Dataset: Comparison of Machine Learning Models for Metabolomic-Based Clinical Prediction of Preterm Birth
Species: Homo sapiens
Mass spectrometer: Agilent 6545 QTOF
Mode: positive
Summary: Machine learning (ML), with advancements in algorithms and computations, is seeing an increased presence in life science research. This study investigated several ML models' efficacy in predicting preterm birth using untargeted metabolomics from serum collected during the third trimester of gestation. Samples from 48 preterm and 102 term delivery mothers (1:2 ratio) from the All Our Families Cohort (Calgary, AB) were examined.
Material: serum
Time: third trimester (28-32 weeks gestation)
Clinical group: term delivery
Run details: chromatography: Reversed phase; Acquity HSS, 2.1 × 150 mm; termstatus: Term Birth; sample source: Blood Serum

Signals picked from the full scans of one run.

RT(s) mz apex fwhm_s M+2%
431 294.158 6.7e2 2 -
431 239.163 4.4e2 3 -
431 571.343 8.1e2 2 -
431 398.108 5.1e2 4 -
431 171.101 4.6e2 3 -
431 593.325 5.7e2 3 -
431 254.247 5.3e2 3 -
431 433.257 5.1e2 8 -
431 328.096 4.5e2 3 -
431 376.126 3.8e2 4 -
431 158.153 3.4e2 2 -
432 178.084 8.8e2 3 -
432 455.270 4.7e2 7 -
432 404.124 4.1e2 3 -
432 125.095 3.8e2 2 -
432 369.122 2.9e2 2 -
433 110.008 2.9e2 2 -
434 223.096 8.0e2 3 -
434 181.085 7.3e2 3 -
434 466.314 4.3e2 3 -
434 488.297 5.1e2 4 -
434 252.633 4.5e2 2 -
434 477.284 4.1e2 6 -
434 145.035 3.2e2 5 -
434 160.544 3.0e2 2 -
434 369.185 3.0e2 2 -
434 106.004 2.9e2 20 -
435 263.123 3.7e2 2 -
435 150.072 2.5e2 2 -
436 320.100 5.0e2 3 -
436 208.139 4.5e2 3 -
436 219.159 4.4e2 3 -
436 192.942 2.5e2 3 -
436 327.140 7.9e2 7 -
436 131.001 7.2e2 4 -
436 127.112 6.4e2 3 -
436 172.027 3.4e2 2 -
436 499.296 2.6e2 2 -
437 182.984 3.3e2 11 -
437 265.176 3.5e2 4 -
437 209.114 3.5e2 3 -
438 103.955 2.8e2 3 -
438 389.249 5.9e2 9 -
438 90.008 3.3e2 11 -
439 356.881 3.9e2 27 -
439 184.985 3.1e2 4 -
439 305.909 3.4e2 2 -
439 345.224 3.3e2 5 -
439 124.964 4.0e2 4 -
441 433.275 4.0e2 8 -
441 213.146 7.1e2 4 -
441 277.921 3.5e2 7 -
441 231.907 3.0e2 5 -
442 184.003 4.4e2 42 -
443 369.187 3.2e2 5 -
443 104.008 3.1e2 4 -
443 145.035 3.3e2 7 -
444 214.917 3.7e2 10 -
444 124.964 3.7e2 3 -
444 112.956 3.5e2 26 -
444 64.016 3.0e2 3 -
445 170.584 3.3e2 2 -
446 219.159 9.1e2 4 -
446 388.087 5.7e2 4 -
446 190.000 4.5e2 3 -
446 301.283 4.1e2 2 -
446 263.122 9.2e2 4 -
446 538.251 8.8e2 3 -
446 371.097 5.7e2 4 -
446 175.080 5.6e2 6 -
446 129.057 4.8e2 4 -
446 249.145 3.2e2 7 -
446 279.156 3.1e2 3 -
446 246.118 6.5e2 2 -
446 490.220 6.0e2 2 -
446 112.990 5.4e2 3 -
446 251.124 4.4e2 4 -
446 237.108 3.2e2 3 -
446 151.567 3.1e2 3 -
447 57.069 8.8e2 4 -
447 309.127 7.0e2 3 -
447 405.077 6.7e2 4 -
447 109.101 6.0e2 3 -
447 313.096 5.4e2 5 -
447 277.921 3.6e2 4 -
447 188.000 8.7e2 4 -
447 490.054 4.5e2 3 -
447 309.165 3.1e2 3 -
447 245.114 4.3e2 3 -
448 293.171 3.5e2 4 -
449 192.943 2.8e2 5 -
450 313.197 3.7e2 5 -
450 385.182 4.7e2 9 -
451 237.145 4.9e2 4 -
451 263.161 9.0e2 6 -
451 311.144 3.4e2 3 -
451 182.984 3.2e2 6 -
452 211.131 4.0e2 3 -
452 103.955 3.4e2 6 -
452 288.920 2.8e2 3 -
453 106.004 3.5e2 14 -
453 243.941 3.4e2 7 -
453 440.265 4.0e2 11 -
454 272.258 6.2e2 4 -
454 407.202 4.3e2 2 -
454 506.305 4.0e2 6 -
454 226.951 3.3e2 6 -
454 140.951 2.8e2 4 -
455 305.910 3.4e2 29 -
455 418.252 4.7e2 9 -
455 462.279 4.9e2 11 -
455 484.291 4.0e2 9 -
456 64.015 2.7e2 3 -
456 302.214 6.4e2 3 -
456 158.153 4.6e2 4 -
456 220.934 3.4e2 6 -
456 239.125 6.6e2 3 -
456 309.145 3.5e2 3 -
457 261.107 3.3e2 3 -
458 182.984 3.0e2 6 -
458 159.963 2.6e2 2 -
459 243.941 3.1e2 4 -
459 78.999 2.4e2 2 -
459 286.144 3.2e2 2 -
460 231.907 3.3e2 10 -
460 130.966 2.7e2 7 -
460 87.924 2.6e2 4 -
460 263.161 3.9e2 4 -
460 226.950 2.7e2 4 -
461 506.336 2.8e2 3 -
461 90.008 3.2e2 3 -
462 315.215 3.5e2 4 -
462 277.920 2.8e2 2 -
462 203.104 3.7e2 2 -
463 206.117 4.2e2 2 -
463 285.257 9.3e2 4 -
463 288.921 3.3e2 3 -
464 237.145 2.8e2 2 -
464 145.035 3.2e2 5 -
464 259.093 5.8e2 3 -
464 252.183 3.1e2 5 -
464 201.977 3.0e2 5 -
465 229.199 4.3e2 9 -
465 87.924 3.3e2 4 -
465 110.008 3.0e2 2 -
465 274.273 3.0e2 3 -
465 208.133 5.5e2 3 -
465 104.008 3.5e2 6 -
465 281.172 3.3e2 5 -
465 180.101 6.6e2 5 -
465 271.189 5.6e2 3 -
465 289.200 5.0e2 3 -
465 451.228 4.5e2 3 -
466 351.176 7.2e2 4 -
466 321.145 4.3e2 2 -
466 279.155 3.5e2 5 -
466 184.591 4.0e2 4 -
467 177.007 3.1e2 3 -
467 140.952 3.1e2 2 -
468 192.942 3.5e2 9 -
468 182.985 2.4e2 3 -
469 263.160 6.1e2 8 -
469 220.933 3.4e2 4 -
469 103.955 3.7e2 9 -
469 172.169 3.5e2 3 -
470 349.197 7.8e2 3 -
470 274.273 3.6e2 2 -
470 242.283 4.4e2 3 -
470 231.907 3.5e2 13 -
470 159.963 3.2e2 6 -
470 87.924 3.4e2 3 -
470 106.004 3.2e2 5 -
470 64.016 2.8e2 5 -
471 244.263 5.9e2 3 -
471 214.253 4.1e2 6 -
471 220.934 3.1e2 6 -
471 356.880 3.7e2 9 -
471 288.920 2.9e2 5 -
471 92.006 2.5e2 3 -
472 253.177 9.4e2 3 -
472 483.254 4.0e2 3 -
472 92.504 2.6e2 2 -
472 214.917 4.3e2 125 -
472 140.951 3.2e2 6 -
472 110.008 2.8e2 5 -
473 304.283 3.1e2 2 -
473 145.035 3.0e2 7 -
473 70.493 3.8e2 14 -
474 262.177 3.2e2 2 -
474 130.966 2.9e2 4 -
474 447.289 6.0e2 12 -
474 491.312 4.7e2 12 -
474 229.271 4.2e2 5 -
474 359.239 3.1e2 5 -
475 87.924 3.2e2 5 -
475 503.317 3.1e2 3 -
475 513.312 3.6e2 7 -
475 535.336 4.1e2 11 -
475 295.150 3.4e2 4 -
476 443.230 4.3e2 3 -
477 219.047 4.4e2 4 -
477 459.068 3.9e2 3 -
477 557.338 2.7e2 3 -
477 239.161 4.6e2 4 -
477 110.008 3.6e2 9 -
477 103.955 3.2e2 2 -
477 192.942 2.9e2 5 -
477 150.016 5.4e2 3 -
477 178.013 3.5e2 4 -
477 179.013 3.4e2 3 -
478 403.265 5.9e2 11 -
478 242.031 4.6e2 3 -
478 145.035 3.1e2 2 -
478 469.286 4.5e2 8 -
479 167.013 4.8e2 127 -
479 182.984 3.1e2 3 -
479 64.016 4.8e2 8 -
479 130.966 3.3e2 6 -
479 277.176 2.7e2 2 -
480 172.169 4.5e2 4 -
480 425.261 2.7e2 3 -
481 249.145 4.8e2 15 -
481 201.978 3.0e2 10 -
481 96.960 9.6e2 119 -
481 277.140 3.9e2 4 -
482 78.999 2.5e2 3 -
482 159.963 2.8e2 6 -
482 221.150 6.7e2 9 -
482 90.008 3.1e2 2 -
483 305.910 3.1e2 5 -
483 277.920 2.7e2 3 -
483 247.129 4.3e2 4 -
483 226.951 2.9e2 3 -
483 140.951 2.4e2 3 -
484 100.956 3.0e2 5 -
484 145.035 2.8e2 3 -
484 223.130 4.7e2 5 -
484 243.941 3.5e2 3 -
485 92.503 3.1e2 3 -
486 201.978 3.8e2 6 -
486 178.123 3.1e2 3 -
486 220.934 3.0e2 6 -
486 307.186 2.9e2 3 -
486 321.144 4.2e2 3 -
486 356.880 4.0e2 7 -
486 277.920 3.1e2 4 -
487 288.920 3.3e2 10 -
487 90.008 2.6e2 4 -
487 943.988 3.9e2 55 -
487 425.213 3.6e2 5 -
488 255.156 6.3e2 4 -
489 106.004 3.3e2 15 -
490 70.493 3.4e2 15 -
490 369.223 6.2e2 4 -
490 158.002 3.1e2 6 -
490 130.966 2.9e2 6 -
491 143.958 3.3e2 13 -
491 64.015 2.8e2 2 -
492 414.299 4.9e2 3 -
492 432.308 3.6e2 3 -
492 472.302 8.8e2 3 -
492 265.150 4.0e2 2 -
493 450.319 4.9e2 3 -
493 92.503 3.7e2 8 -
493 564.378 2.4e2 1 -
494 263.161 7.7e2 6 -
494 356.880 3.3e2 6 -
494 563.374 8.1e2 7 -
494 253.140 4.1e2 3 -
495 258.279 4.5e2 4 -
495 213.148 3.4e2 2 -
495 156.965 3.7e2 15 -
495 231.907 3.1e2 11 -
496 425.134 3.2e2 2 -
496 140.951 3.2e2 3 -
496 78.999 3.1e2 4 -
496 387.178 2.8e2 2 -
497 564.346 3.5e2 3 -
497 226.951 3.3e2 10 -
497 70.493 2.8e2 5 -
497 239.125 2.7e2 2 -
498 191.599 3.5e2 1 -
498 177.007 2.7e2 5 -
498 285.205 7.0e2 4 -
498 130.966 2.7e2 4 -
498 64.016 3.5e2 14 -
498 221.150 3.3e2 3 -
498 351.214 2.7e2 3 -
499 303.216 4.0e2 3 -
499 280.188 3.9e2 2 -
499 288.920 3.0e2 8 -
500 520.320 2.8e2 4 -
500 92.504 3.3e2 5 -
500 138.980 3.2e2 5 -
500 243.941 2.9e2 3 -
501 90.008 2.7e2 3 -
501 254.120 5.7e2 4 -
501 498.308 3.2e2 4 -
502 305.910 3.8e2 14 -
503 369.225 9.0e2 3 -
503 204.090 9.0e2 4 -
503 351.215 6.2e2 4 -
503 263.161 5.9e2 4 -
503 275.160 3.7e2 9 -
503 593.385 4.0e2 9 -
503 279.192 3.4e2 5 -
503 637.411 3.2e2 4 -
504 339.153 6.7e2 3 -
504 374.162 5.3e2 4 -
504 472.301 4.8e2 4 -
504 450.319 4.7e2 2 -
504 187.585 4.2e2 2 -
504 208.099 4.1e2 3 -
504 158.002 3.1e2 9 -
504 178.580 8.1e2 3 -
504 199.093 4.7e2 4 -
505 307.047 4.3e2 3 -
505 262.143 4.7e2 3 -
505 269.171 3.8e2 1 -
505 467.165 3.4e2 2 -
506 305.909 2.6e2 3 -
506 549.359 4.3e2 14 -
507 439.228 3.0e2 4 -
508 437.192 4.0e2 3 -
508 140.952 2.7e2 5 -
508 145.035 3.1e2 6 -
508 192.942 2.5e2 4 -
509 112.956 4.6e2 124 -
509 87.924 3.2e2 28 -
509 505.333 6.8e2 9 -
509 333.201 3.5e2 2 -
511 277.920 3.1e2 4 -
511 339.177 4.7e2 4 -
511 92.503 4.1e2 9 -
511 110.008 3.6e2 14 -
511 100.075 3.1e2 2 -
512 209.153 6.5e2 4 -
512 231.135 3.6e2 2 -
513 461.307 7.1e2 11 -
513 305.910 3.1e2 6 -
513 943.988 2.8e2 4 -
514 130.965 3.2e2 5 -
514 305.208 4.5e2 8 -
514 226.950 3.0e2 6 -
514 269.208 3.1e2 3 -
515 126.961 2.5e2 3 -
515 92.006 3.3e2 6 -
516 231.908 3.9e2 14 -
517 417.280 6.5e2 9 -
517 156.965 3.3e2 10 -
517 138.980 3.0e2 18 -
517 288.919 2.6e2 2 -
518 333.166 9.8e2 3 -
518 356.880 2.6e2 4 -
519 348.989 9.6e2 6 -
520 350.986 8.4e2 6 -
520 327.006 3.1e2 4 -
520 252.122 3.5e2 2 -
520 159.963 3.1e2 9 -
520 221.150 6.3e2 14 -
520 373.254 4.5e2 5 -
520 110.008 4.4e2 3 -
520 98.984 3.4e2 4 -
520 329.004 2.9e2 4 -
521 258.279 4.2e2 5 -
521 352.984 2.9e2 4 -
521 87.924 3.6e2 3 -
522 184.591 7.6e2 3 -
522 156.965 3.1e2 2 -
522 200.105 7.4e2 4 -
522 257.174 4.0e2 3 -
522 271.189 3.5e2 3 -
523 164.077 5.4e2 3 -
523 425.260 3.1e2 8 -
523 304.298 3.0e2 2 -
524 186.980 2.7e2 3 -
524 100.956 3.7e2 34 -
524 242.284 2.7e2 3 -
525 363.177 6.5e2 4 -
525 195.582 4.7e2 3 -
526 403.247 4.1e2 12 -
526 87.924 3.8e2 12 -
526 305.910 3.7e2 7 -
526 100.075 3.2e2 4 -
526 92.006 3.2e2 6 -
527 156.966 3.4e2 7 -
527 126.960 2.9e2 2 -
527 621.416 6.4e2 6 -
527 237.145 4.7e2 4 -
527 329.228 4.5e2 5 -
529 160.956 8.1e2 119 -
529 163.586 3.4e2 2 -
530 381.233 3.8e2 7 -
530 432.249 3.8e2 2 -
530 64.016 3.6e2 24 -
531 172.169 5.8e2 4 -
531 339.213 5.8e2 3 -
531 404.218 3.7e2 3 -
531 695.453 3.6e2 9 -
531 471.145 3.6e2 2 -
